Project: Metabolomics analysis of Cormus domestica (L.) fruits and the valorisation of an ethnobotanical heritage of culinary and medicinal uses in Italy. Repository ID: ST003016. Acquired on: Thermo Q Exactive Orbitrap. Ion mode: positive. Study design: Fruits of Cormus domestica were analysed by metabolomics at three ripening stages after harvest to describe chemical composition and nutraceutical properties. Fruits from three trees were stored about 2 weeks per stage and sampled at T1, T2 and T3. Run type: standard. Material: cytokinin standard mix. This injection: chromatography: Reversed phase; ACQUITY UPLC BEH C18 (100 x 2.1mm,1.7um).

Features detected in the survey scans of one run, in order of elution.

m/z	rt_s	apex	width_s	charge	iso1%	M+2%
207.0989	332	1.5e6	10	-	-	-
238.1127	332	5.1e5	8	-	-	-
215.1273	332	3.7e5	3	-	-	-
186.1850	332	3.6e5	11	-	-	-
139.0388	332	3.2e5	32	-	-	-
261.1891	332	2.7e5	7	-	-	-
178.1588	333	3.3e5	7	-	-	-
265.1044	333	2.9e5	26	-	-	-
564.3586	333	7.6e5	3	1	23	-
296.1516	333	3.5e5	2	-	-	-
303.1412	333	6.0e5	3	-	-	-
569.3140	333	5.4e5	2	-	-	-
255.1198	333	3.0e5	10	-	-	-
583.2931	334	6.3e5	2	-	-	-
578.3378	334	6.1e5	3	-	-	-
153.0336	334	1.3e6	324	-	-	-
310.1308	334	9.2e5	3	2	33	-
597.2724	334	8.9e5	2	1	25	-
592.3171	334	6.7e5	2	-	-	-
249.1095	335	4.7e5	8	-	-	-
119.9867	336	4.8e5	291	-	-	-
130.0554	336	3.8e5	180	-	-	-
196.1303	339	5.5e5	7	-	-	-
263.1252	339	3.4e5	10	-	-	-
338.1469	339	2.2e6	3	1	15	-
360.1289	339	6.3e5	3	-	-	-
156.1381	339	3.6e5	9	-	-	-
174.1486	340	7.7e5	7	-	-	-
161.0595	340	1.1e6	484	-	-	-
252.2167	340	7.9e5	10	-	-	-
369.3512	340	2.6e5	18	-	-	-
207.1589	340	1.3e6	11	1	12	12
251.0888	340	3.2e5	8	-	-	-
131.1065	340	2.6e5	10	-	-	-
103.0752	341	1.2e6	108	-	-	-
488.2698	342	3.9e5	2	-	-	-
230.1440	342	6.0e5	12	-	-	-
315.6870	343	5.9e5	2	-	-	-
318.1648	343	4.2e5	2	-	-	-
613.3404	343	2.6e5	2	-	-	-
322.6767	343	5.9e5	2	-	-	-
608.3848	343	3.8e5	2	-	-	-
325.1541	343	5.9e5	2	-	-	-
622.3640	343	2.9e5	2	-	-	-
627.3195	343	2.8e5	2	-	-	-
329.6662	344	8.1e5	3	2	33	-
165.0910	344	3.1e5	5	-	-	-
636.3431	344	2.9e5	2	-	-	-
332.1439	344	9.1e5	3	2	24	-
215.1254	344	4.0e5	35	-	-	-
641.2988	344	3.3e5	2	-	-	-
141.0908	345	1.0e6	219	-	-	-
173.1170	345	6.5e5	16	-	-	-
262.1647	345	5.0e5	4	-	-	-
274.2011	345	2.9e5	13	-	-	-
267.1200	346	1.4e6	5	1	14	-
251.1251	346	1.0e6	11	-	-	-
199.1439	346	4.9e5	6	-	-	-
173.9772	346	4.8e5	246	-	-	-
215.0700	346	5.3e5	6	-	-	-
237.0519	346	3.4e5	7	-	-	-
290.1960	346	2.9e5	4	-	-	-
109.1011	346	2.0e6	37	1	10	-
198.1486	346	2.6e5	8	-	-	-
239.1250	347	1.8e6	6	1	15	-
262.2011	347	5.0e5	5	-	-	-
202.1799	347	4.4e5	8	-	-	-
175.0962	348	3.1e5	22	-	-	-
342.2636	348	1.1e6	5	1	22	-
197.0781	349	9.7e5	13	-	-	-
149.9972	349	4.5e5	352	-	-	-
153.0545	349	4.0e5	32	-	-	-
186.1178	349	1.4e6	8	-	-	-
233.1145	349	3.7e5	6	-	-	-
165.0909	349	2.6e5	5	-	-	-
384.2741	349	3.1e5	4	-	-	-
107.0701	350	1.2e6	14	-	-	-
251.1850	350	1.1e6	9	-	-	-
125.0959	351	1.3e6	18	-	-	-
179.1068	351	5.5e5	12	-	-	-
123.0438	351	5.0e5	123	-	-	-
205.0831	351	4.4e5	9	-	-	-
162.9913	351	2.0e6	396	-	-	-
335.2223	352	3.9e5	2	-	-	-
337.7000	352	5.9e5	2	-	-	-
340.1778	352	4.0e5	2	-	-	-
101.0960	352	6.8e5	63	-	-	-
351.6793	352	5.9e5	2	-	-	-
344.6898	352	5.2e5	2	-	-	-
347.1673	352	4.8e5	2	-	-	-
208.1905	353	1.3e6	8	-	-	-
354.1570	353	5.7e5	3	2	38	-
180.1591	353	5.5e5	8	-	-	-
342.2121	353	2.7e5	2	-	-	-
199.0936	353	3.3e5	9	-	-	-
532.2959	353	2.6e5	2	-	-	-
137.1323	353	7.8e5	9	-	-	-
184.1330	353	2.7e5	56	-	-	-
291.1185	355	2.8e5	9	-	-	-
295.1514	355	6.3e5	5	-	-	-
